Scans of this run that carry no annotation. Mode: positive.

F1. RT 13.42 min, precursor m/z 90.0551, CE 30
72.081: 100

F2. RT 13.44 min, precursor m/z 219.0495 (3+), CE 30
53.039: 6 | 65.944: 1 | 71.833: 2 | 77.039: 2 | 78.182: 1 | 95.049: 30 | 105.045: 13 | 141.001: 70 | 194.346: 2 | 219.048: 100
452.403: 2 | 458.596: 2

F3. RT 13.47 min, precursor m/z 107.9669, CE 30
67.917: 72 | 80.050: 100

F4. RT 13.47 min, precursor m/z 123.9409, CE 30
84.040: 38 | 96.045: 100

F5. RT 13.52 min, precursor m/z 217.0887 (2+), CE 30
51.454: 3 | 53.039: 6 | 54.042: 3 | 57.070: 5 | 58.074: 4 | 73.253: 3 | 78.043: 4 | 91.431: 3 | 91.971: 3 | 95.049: 18
96.052: 23 | 105.045: 5 | 106.048: 7 | 109.517: 3 | 122.728: 4 | 142.996: 63 | 143.999: 100 | 160.022: 45 | 161.026: 72 | 172.952: 4
180.403: 3 | 214.072: 3 | 217.090: 15 | 390.131: 3

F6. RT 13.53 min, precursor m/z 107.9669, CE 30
53.118: 73 | 60.646: 68 | 71.177: 62 | 74.794: 66 | 77.329: 69 | 80.049: 100

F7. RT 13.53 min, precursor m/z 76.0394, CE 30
58.065: 35 | 76.039: 100

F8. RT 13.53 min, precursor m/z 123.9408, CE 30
80.049: 62 | 83.060: 87 | 96.044: 100

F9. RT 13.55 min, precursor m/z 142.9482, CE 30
51.813: 67 | 75.225: 66 | 95.049: 79 | 131.680: 100

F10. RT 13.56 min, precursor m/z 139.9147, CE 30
54.510: 92 | 63.856: 98 | 72.035: 94 | 87.298: 100 | 88.970: 88

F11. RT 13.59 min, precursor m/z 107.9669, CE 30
66.235: 100

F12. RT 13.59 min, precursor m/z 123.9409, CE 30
83.060: 76 | 96.044: 100

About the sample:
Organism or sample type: Arabidopsis thaliana
Acquired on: Thermo Q Exactive HF hybrid Orbitrap
Method: HILIC amide, positive mode
Material: plant tissue
Data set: Arabidopsis Nit1 knockout metabolomics
Repository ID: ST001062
